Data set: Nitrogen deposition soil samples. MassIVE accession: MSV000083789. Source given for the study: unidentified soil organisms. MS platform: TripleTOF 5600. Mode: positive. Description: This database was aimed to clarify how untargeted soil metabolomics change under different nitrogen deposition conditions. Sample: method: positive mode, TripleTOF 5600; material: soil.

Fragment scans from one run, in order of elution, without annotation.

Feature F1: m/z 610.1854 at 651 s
#MZ	Intensity [%]
73.0485	11
147.0659	10
207.0330	3
221.0835	36
266.9987	38
281.0498	33
326.9652	8
355.0668	100
356.0661	2
371.0965	4
400.9814	20
415.0345	10
489.0505	4
577.1169	2

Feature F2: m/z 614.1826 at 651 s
#MZ	Intensity [%]
73.0493	9
147.0647	8
221.0830	14
223.0855	8
267.0033	22
268.9988	15
269.9975	9
270.9972	7
281.0500	20
282.0543	11
283.0513	9
355.0646	13
356.0752	16
357.0701	53
358.0713	25
359.0692	24
404.9914	7
614.1841	100

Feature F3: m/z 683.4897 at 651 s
#MZ	Intensity [%]
381.3854	3
384.3306	8
401.3540	5
440.2097	5
441.2092	10
442.2108	4
496.2716	9
497.2692	30
498.2793	33
552.3339	5
553.3316	20
554.3375	29
609.3947	11
610.3973	48
647.6342	21
665.6027	18
665.6511	8
666.4588	100

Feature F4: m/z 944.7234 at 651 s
#MZ	Intensity [%]
384.3347	4
495.2698	13
497.2709	9
551.3270	25
551.3654	2
607.3915	40
663.4518	100
664.4393	7
664.4789	2
665.4510	3
944.7344	6

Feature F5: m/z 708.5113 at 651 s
#MZ	Intensity [%]
383.1393	4
439.2051	15
495.2658	49
551.3269	55
607.3895	70
663.4501	100
664.4537	7
708.5099	51

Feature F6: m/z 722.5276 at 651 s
#MZ	Intensity [%]
60.0838	7
383.1401	3
439.2035	14
495.2654	60
551.3282	51
607.3910	65
663.4521	98
722.5266	100

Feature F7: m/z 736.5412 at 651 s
#MZ	Intensity [%]
74.0983	54
383.1312	1
383.1469	1
383.1676	1
439.2105	13
495.2575	41
496.2786	1
551.3284	24
607.3620	4
607.3951	14
663.4392	3
663.4647	12
722.5356	2
736.5425	100

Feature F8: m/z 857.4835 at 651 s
#MZ	Intensity [%]
116.9686	8
134.9816	3
194.1158	7
195.0358	100
495.2644	2
607.3969	3
686.4216	4
686.4502	3

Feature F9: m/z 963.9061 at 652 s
#MZ	Intensity [%]
301.1631	1
364.3544	2
381.3848	7
645.6284	62
663.6385	19
927.8604	5
927.9081	2
945.8915	17
946.9008	2
963.9027	100

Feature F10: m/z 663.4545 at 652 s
#MZ	Intensity [%]
327.0775	10
383.1388	21
439.2007	46
440.2029	2
495.2614	96
496.2665	6
551.3232	100
552.3261	34
607.3839	79
608.3917	15
663.4454	56

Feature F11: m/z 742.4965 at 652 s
#MZ	Intensity [%]
80.0512	100
439.2031	9
495.2658	35
551.3285	42
607.3907	55
663.4514	87
685.4329	9
742.4929	65

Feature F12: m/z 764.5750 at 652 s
#MZ	Intensity [%]
80.0515	7
100.1118	2
102.0933	3
102.1288	100
383.1393	2
383.1631	2
439.2041	15
495.2659	60
551.3266	42
607.3859	40
663.4541	64
664.4584	2
665.4525	3

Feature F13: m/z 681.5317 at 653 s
#MZ	Intensity [%]
327.0781	4
381.3847	5
383.1406	9
384.1450	5
439.2034	15
440.2081	16
495.2663	26
496.2688	71
551.3279	13
552.3309	52
607.3875	5
608.3955	92
609.3907	3
645.6275	15
663.4428	2
663.6342	3
664.4546	100
665.4573	5

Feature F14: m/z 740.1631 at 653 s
#MZ	Intensity [%]
327.0829	6
381.3832	10
383.1413	13
384.1460	17
439.2041	18
439.2255	7
440.2062	53
495.2636	52
496.2701	100
497.2737	4
542.5056	7
551.3376	7
552.3284	37
552.3683	5
607.3854	4
608.3849	16
664.4469	10
722.5599	7

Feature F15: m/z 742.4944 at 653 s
#MZ	Intensity [%]
80.0512	100
439.2047	7
495.2664	26
551.3284	29
607.3895	39
663.4517	63
742.4941	48

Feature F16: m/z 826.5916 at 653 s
#MZ	Intensity [%]
80.0513	21
163.1223	4
164.1427	17
383.1444	11
413.3781	8
414.3795	8
439.2069	33
440.1964	3
495.2643	100
549.4996	4
551.3306	53
607.3618	5
607.3925	18
663.4272	6
663.4542	6
826.5836	3

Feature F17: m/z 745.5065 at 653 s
#MZ	Intensity [%]
80.0517	60
81.0546	23
495.2621	5
496.2784	7
497.2656	13
498.2716	5
553.3424	7
554.3345	6
554.3539	6
609.3755	6
610.4018	16
664.4578	7
665.4613	17
666.4263	5
666.4691	37
685.4282	20
687.4481	12
745.5010	100

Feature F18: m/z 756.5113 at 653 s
#MZ	Intensity [%]
80.0542	3
94.0665	100
495.2545	19
551.3326	14
562.5539	10
576.5102	7
576.5407	14
607.3871	28
607.4089	7
663.4587	58
663.4873	7
664.4378	11
756.5041	47

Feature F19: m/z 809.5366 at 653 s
#MZ	Intensity [%]
86.0974	3
136.1146	19
146.1172	4
147.0931	100
184.0730	2
495.2594	17
551.3231	26
602.5446	8
607.3752	19
608.3868	8
663.4396	22
663.4777	8
664.4451	2
724.5599	6
724.5979	6
724.6163	37
768.3816	2
768.3965	13

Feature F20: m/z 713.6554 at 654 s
#MZ	Intensity [%]
105.0710	3
327.0829	12
383.1419	35
384.3280	22
401.3529	17
414.3737	32
431.3968	21
437.8117	3
439.2025	67
440.1968	2
495.2648	100
496.2635	5
551.3283	46
607.3452	2
607.3885	17
663.4576	6
695.6438	81
696.6353	3

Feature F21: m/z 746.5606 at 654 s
#MZ	Intensity [%]
80.0510	22
81.0533	11
84.0841	8
145.1084	7
184.0746	78
325.2663	7
355.3094	8
384.3216	18
384.3384	7
414.3767	29
611.4088	8
665.5902	29
666.4618	9
667.4694	19
686.4433	31
688.4445	9
701.6184	8
746.5553	100

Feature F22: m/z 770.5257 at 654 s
#MZ	Intensity [%]
105.0736	3
106.0872	3
108.0819	100
355.2965	4
384.3288	24
401.3462	4
409.3876	3
545.5079	5
607.3931	2
663.4510	4
663.4692	2
665.5746	5
665.6155	2
665.6454	2
669.2988	2
685.4354	64
702.4164	10

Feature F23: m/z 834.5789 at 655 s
#MZ	Intensity [%]
172.0966	3
172.1330	5
173.0817	3
495.2665	15
495.3020	2
551.3268	19
551.3504	6
607.3870	31
663.4482	100
664.4598	3
686.4145	2
686.4520	4
735.6368	25

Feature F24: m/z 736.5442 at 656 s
#MZ	Intensity [%]
74.0981	100
384.3215	2
414.3626	3
439.2005	3
495.2439	3
495.2676	7
551.3265	15
607.3607	5
607.4006	12
608.3814	3
663.4489	26
664.4638	8
701.6261	4
736.5423	69

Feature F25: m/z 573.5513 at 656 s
#MZ	Intensity [%]
60.0480	3
252.2713	2
253.2697	4
264.2691	8
265.2730	11
282.2808	15
283.2823	17
300.2878	6
301.2896	3
519.5011	3
537.5061	18
555.5153	100

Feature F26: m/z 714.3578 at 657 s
#MZ	Intensity [%]
383.1418	11
384.3304	12
385.3289	12
401.3477	9
402.3611	19
414.3757	21
415.3753	34
432.4091	10
439.2000	25
495.2673	87
551.3220	38
607.3857	14
679.5971	8
695.6478	19
696.6436	100
697.6238	8
708.6062	25
714.3674	25

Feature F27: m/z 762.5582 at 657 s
#MZ	Intensity [%]
83.0878	3
100.1139	27
373.1761	6
384.3333	2
384.3632	2
401.3426	1
414.3766	10
495.2708	11
551.3306	8
607.3856	10
607.4120	3
663.4608	25
666.5886	4
667.6055	10
702.6214	5
703.6288	3
745.3710	9
762.5549	100

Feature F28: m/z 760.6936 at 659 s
#MZ	Intensity [%]
355.3033	6
367.2992	3
384.3257	46
401.3546	39
665.5985	100
683.6062	23
697.6553	5
701.6132	53
725.6404	2

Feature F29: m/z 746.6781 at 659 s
#MZ	Intensity [%]
184.0740	4
285.2453	4
313.2765	2
339.2907	4
355.3031	4
384.3288	36
401.3539	30
549.4946	7
567.5049	2
665.5999	100
683.6045	22
693.6334	3
701.6189	49

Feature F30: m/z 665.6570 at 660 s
#MZ	Intensity [%]
100.1132	6
364.3582	7
366.3681	7
381.3815	23
383.3987	20
384.3232	6
401.3577	4
496.2701	3
497.2775	4
647.6382	100
665.6479	40

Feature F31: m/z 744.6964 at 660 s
#MZ	Intensity [%]
80.0517	5
355.2985	5
381.3820	11
384.3264	21
386.3391	28
401.3533	18
403.3694	19
647.6536	6
663.5691	4
663.5910	6
667.6104	100
667.6671	4
681.6053	4
685.6251	58
699.6406	6
726.5649	5
726.6017	6
744.6900	23

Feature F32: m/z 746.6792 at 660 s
#MZ	Intensity [%]
184.0738	3
285.2421	14
311.2581	4
313.2786	3
339.2892	13
355.3025	3
367.3079	2
384.3286	40
401.3536	35
549.4882	30
550.4874	3
665.5971	100
666.5959	3
683.6073	19
701.6198	41
702.6223	2
746.6777	5

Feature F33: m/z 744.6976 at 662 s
#MZ	Intensity [%]
355.2992	9
384.3271	50
386.3423	27
401.3506	30
403.3674	14
589.5071	4
589.5262	6
663.5845	4
665.5776	5
665.6104	7
667.6135	100
668.6174	5
681.5946	9
685.6215	36
699.5939	3
701.6367	4
726.6055	4
744.7016	14

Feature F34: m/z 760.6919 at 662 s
#MZ	Intensity [%]
184.0713	4
355.2998	3
367.2919	3
384.3254	22
401.3530	36
665.5966	100
683.6052	24
697.6235	2
701.6158	57
760.7017	7

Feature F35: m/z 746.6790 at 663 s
#MZ	Intensity [%]
285.2447	20
311.2561	4
313.2751	3
339.2926	16
355.3016	6
367.2996	3
384.3262	38
401.3518	30
549.4869	34
567.4899	3
665.5972	100
666.5840	2
669.6185	4
683.6069	22
693.6220	3
701.6204	47
723.6026	55
746.6771	5

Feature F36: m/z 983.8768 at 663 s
#MZ	Intensity [%]
355.2986	2
384.3265	18
401.3504	23
665.5967	92
683.6064	12
947.8277	4
947.8527	4
965.8596	19
983.8731	100

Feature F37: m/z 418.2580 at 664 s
#MZ	Intensity [%]
46.0688	36
83.0549	7
101.0613	32
111.0435	51
117.0660	5
129.0547	60
135.0848	5
136.0748	5
175.1527	6
183.1010	20
183.1156	4
201.1127	100
255.1689	19
311.1518	5
329.1540	11
383.2033	6
401.2202	63
401.3718	6

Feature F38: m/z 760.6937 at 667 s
#MZ	Intensity [%]
184.0740	4
311.2533	2
355.2971	3
367.3040	3
383.1126	2
384.3266	42
401.3528	41
563.5081	4
665.5973	100
666.5934	3
683.6004	22
701.6188	43
760.6838	11

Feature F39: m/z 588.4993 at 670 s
#MZ	Intensity [%]
149.1351	6
189.0889	4
334.2422	9
352.2605	6
570.4786	30
588.4963	100

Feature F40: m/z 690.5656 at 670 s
#MZ	Intensity [%]
115.0873	2
265.2632	1
345.0213	2
373.3094	2
511.5002	1
561.4935	2
673.4766	6
690.5558	100

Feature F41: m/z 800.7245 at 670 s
#MZ	Intensity [%]
100.1095	3
136.1131	3
184.0710	4
384.3259	28
401.3501	29
523.4702	8
665.5920	100
665.6246	12
683.6068	29
683.6336	9
701.6164	34
701.6461	13
702.6276	12
782.6209	4
800.7153	20

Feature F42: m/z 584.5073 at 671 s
#MZ	Intensity [%]
81.0712	4
95.0835	28
97.1049	5
107.0502	15
109.1003	3
135.1237	17
163.1422	4
181.0899	4
207.2127	5
256.2600	16
266.2855	19
280.2657	5
409.3722	15
409.3894	13
549.4978	23
566.5421	100
566.5670	35
584.5021	53

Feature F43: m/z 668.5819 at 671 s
#MZ	Intensity [%]
141.1367	5
276.2305	6
385.3303	9
386.3450	10
387.3362	4
387.3506	14
402.3568	4
512.4254	5
632.5482	5
632.6494	10
633.5574	5
650.5665	74
650.5861	31
650.6428	17
650.6746	7
651.5444	11
651.5949	6
668.5795	100

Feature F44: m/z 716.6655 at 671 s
#MZ	Intensity [%]
358.3055	20
384.3219	43
384.3368	19
386.3432	20
401.3631	27
575.5146	19
639.5670	23
639.5855	22
639.6102	22
657.5759	20
657.5931	49
663.5574	29
667.6077	100
681.5957	90
685.6136	26
698.6002	20
699.6181	31
716.6612	61

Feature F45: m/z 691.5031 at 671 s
#MZ	Intensity [%]
151.0607	4
177.1642	2
213.1526	7
536.5071	8
536.5349	6
593.5442	3
650.3822	3
673.6577	19
691.5106	100

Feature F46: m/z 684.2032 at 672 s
#MZ	Intensity [%]
73.0483	7
147.0666	9
207.0321	10
221.0844	20
223.0632	2
267.0007	10
281.0516	14
295.1032	4
324.9886	5
341.0177	69
355.0700	33
400.9821	7
429.0893	77
474.9993	2
489.0560	2
648.6384	3
666.5991	7
684.2003	100

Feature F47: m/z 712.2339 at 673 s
#MZ	Intensity [%]
46.0674	7
137.1331	2
318.2846	10
384.3978	11
423.3602	15
523.4752	13
645.6039	29
645.6317	19
649.6479	29
649.6591	22
649.6929	10
655.4623	10
667.6578	44
694.5979	45
694.6567	30
712.2237	100

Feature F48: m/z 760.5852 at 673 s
#MZ	Intensity [%]
184.0734	11
355.3008	4
384.3262	29
401.3515	30
563.5023	3
665.5941	100
683.6100	17
701.6158	51
760.5858	14

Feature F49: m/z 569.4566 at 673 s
#MZ	Intensity [%]
163.0744	4
265.2705	57
267.2822	36
278.2687	16
278.2849	26
279.2892	69
533.5110	77
551.4822	15
551.5105	100
551.5443	30

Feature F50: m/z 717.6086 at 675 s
#MZ	Intensity [%]
355.2971	23
384.3235	76
401.3546	64
417.3492	43
555.5688	26
640.5809	25
640.6125	27
663.5601	53
663.6091	34
665.5933	100
668.6046	31
681.5850	28
681.6108	29
682.6387	22
699.5912	45
700.5773	23
701.6257	53
717.6094	60

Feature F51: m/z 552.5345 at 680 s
#MZ	Intensity [%]
105.0728	14
107.0489	36
121.0657	20
133.0661	48
145.0632	33
147.0825	21
159.0765	9
163.0748	72
171.0801	23
189.0898	12
193.0859	11
264.2668	22
269.1230	14
278.2852	28
324.2818	10
325.1442	31
534.5274	100
552.5295	54

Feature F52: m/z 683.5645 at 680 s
#MZ	Intensity [%]
105.0697	4
221.0866	6
341.0217	14
355.0664	15
366.3631	5
381.3817	11
382.3853	18
383.3896	13
384.3278	34
401.3519	20
429.0875	21
615.4789	9
645.6292	10
647.6290	100
648.5621	5
665.5939	60
665.6253	19
665.6524	12

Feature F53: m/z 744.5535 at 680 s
#MZ	Intensity [%]
105.0712	2
355.2983	2
367.3041	2
384.3282	20
386.3407	25
401.3506	13
403.3696	11
603.5322	23
663.5727	3
667.6126	100
681.6317	2
685.6216	37
744.5464	8

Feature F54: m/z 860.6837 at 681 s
#MZ	Intensity [%]
195.0353	24
283.0225	8
383.3728	9
384.3967	11
564.5369	14
607.4202	8
646.6600	9
647.6517	9
648.6515	84
662.6097	45
666.6604	100
679.5952	13
680.5928	10
680.6181	52
724.6162	9
792.6039	29
842.6594	13
860.6829	58

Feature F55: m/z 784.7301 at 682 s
#MZ	Intensity [%]
100.1133	8
122.1007	10
384.3434	15
386.3393	6
401.3418	6
403.3766	8
411.3408	6
549.4885	9
604.5762	10
667.5877	16
667.6191	100
685.6063	25
685.6295	33
724.6228	10
726.5952	10
739.5591	18
748.6672	11
784.7322	67

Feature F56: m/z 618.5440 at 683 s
#MZ	Intensity [%]
73.0263	1
81.0732	2
121.0707	2
129.0534	1
201.1056	2
283.2680	6
284.2637	3
308.2933	2
334.2478	14
352.2508	4
600.4546	9
600.5134	2
601.3212	2
601.4483	2
601.5089	1
616.6107	4
618.5458	100

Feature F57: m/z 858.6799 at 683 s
#MZ	Intensity [%]
158.1557	4
678.5999	37
696.5954	32
696.6135	16
696.6381	21
858.6813	100

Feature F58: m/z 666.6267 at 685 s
#MZ	Intensity [%]
100.1150	4
364.3846	4
365.3694	3
366.3739	7
367.3784	3
381.3870	15
382.3830	9
383.4013	9
384.3312	6
384.4034	11
385.3301	3
402.3601	4
641.4989	2
648.5828	13
648.6482	100
666.6263	61

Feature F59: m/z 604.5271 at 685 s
#MZ	Intensity [%]
87.0436	3
121.0654	6
121.0733	1
163.0772	7
177.1250	32
207.1003	23
219.1358	6
263.1627	44
475.2258	8
531.2900	2
587.3438	5
604.5205	100

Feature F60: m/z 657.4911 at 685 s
#MZ	Intensity [%]
105.0709	7
117.0720	2
131.0850	3
337.2938	2
355.3029	4
358.3099	46
375.3357	16
375.3566	3
384.3253	23
401.3552	17
589.4746	4
639.5808	100
640.5919	4
657.4949	52

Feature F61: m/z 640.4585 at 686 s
#MZ	Intensity [%]
81.0771	9
105.0699	5
121.1027	16
197.1168	7
306.2430	61
339.3227	18
542.5000	52
605.5287	24
622.3619	25
622.4570	49
640.4631	100

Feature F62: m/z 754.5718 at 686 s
#MZ	Intensity [%]
74.0993	12
100.1160	5
203.1792	3
381.3829	30
409.3871	4
427.3906	11
618.4902	4
625.4771	9
645.6266	88
663.6110	12
663.6401	39
681.6102	5
681.6509	100
754.5750	25

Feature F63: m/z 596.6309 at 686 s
#MZ	Intensity [%]
107.0853	4
111.0844	4
137.1290	4
151.1473	8
163.1483	3
266.2888	7
278.2722	8
325.2823	8
461.4178	5
560.5165	8
561.5403	4
561.5737	4
561.6005	10
564.5231	4
564.5466	4
578.5466	100
578.5788	6
579.6065	4

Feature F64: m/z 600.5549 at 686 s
#MZ	Intensity [%]
60.0455	2
252.2676	3
264.2713	7
265.2466	4
265.2691	5
282.2798	28
300.2879	9
300.3020	3
318.3084	3
410.3810	3
411.3443	4
534.5380	3
546.5242	7
564.5193	17
564.5408	8
582.5425	100
583.5441	3
600.5471	71

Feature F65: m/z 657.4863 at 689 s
#MZ	Intensity [%]
105.0707	9
355.3057	9
358.3116	46
358.3321	2
375.3427	13
384.3295	31
401.3501	26
437.3650	8
589.4767	22
639.5782	100
639.6280	3
640.5909	8

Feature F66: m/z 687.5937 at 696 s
#MZ	Intensity [%]
105.0701	5
356.3053	2
384.3255	7
385.3309	12
386.3398	25
387.3455	32
388.3483	17
401.3483	5
402.3558	8
403.3642	13
404.3710	13
405.3776	4
619.5528	2
651.5757	3
667.6090	3
669.6151	100
670.6313	24

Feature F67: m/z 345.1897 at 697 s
#MZ	Intensity [%]
83.0500	3
155.0714	17
173.0805	6
345.1852	100

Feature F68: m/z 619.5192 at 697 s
#MZ	Intensity [%]
87.0460	3
94.0678	2
137.1348	2
178.1619	7
195.0357	2
297.1994	13
332.2957	37
334.2400	4
339.2458	15
352.2551	4
374.3211	3
374.3431	30
381.2804	11
381.3042	5
416.3889	100
577.4713	4
601.4639	13
619.5284	86

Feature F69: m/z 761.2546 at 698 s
#MZ	Intensity [%]
281.0518	18
282.0521	14
283.0501	14
341.0204	7
343.0138	9
384.3249	20
385.3306	17
401.3553	17
402.3567	16
417.0276	6
418.0368	8
432.0867	8
506.1115	12
665.5953	17
666.5988	100
684.6085	19
701.6324	8
702.6171	70

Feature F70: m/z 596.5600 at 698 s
#MZ	Intensity [%]
266.2851	2
278.2885	3
306.3165	4
320.3310	3
324.3263	11
338.3360	4
532.5179	3
532.5413	3
560.5342	7
578.5453	100
579.5422	3
596.5552	38

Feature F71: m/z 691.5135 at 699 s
#MZ	Intensity [%]
151.0626	100
691.5154	77

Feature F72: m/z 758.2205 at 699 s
#MZ	Intensity [%]
73.0489	3
147.0665	8
207.0328	6
221.0854	13
267.0002	4
281.0528	59
295.1048	2
299.0630	2
326.9669	6
341.0197	28
355.0722	18
369.1248	1
415.0365	18
429.0896	21
475.0025	2
503.1087	29
695.6393	1
758.2194	100

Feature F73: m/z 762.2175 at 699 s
#MZ	Intensity [%]
281.0535	22
282.0544	14
283.0481	27
357.0625	11
385.3250	16
402.3563	12
431.0953	14
433.0895	17
505.1073	17
507.1160	10
666.6119	17
667.6071	35
685.6158	15
702.6118	14
703.6210	27
703.6529	10
745.3848	14
762.2192	100

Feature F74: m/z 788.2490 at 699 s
#MZ	Intensity [%]
46.0696	3
81.0721	3
284.0544	3
327.2964	36
339.2977	32
341.2953	8
355.3188	5
384.3229	5
403.3667	7
421.3432	7
591.5288	100
609.5535	20
693.6101	26
703.6173	14
703.6367	8
720.6025	7
770.7156	7
788.2399	40
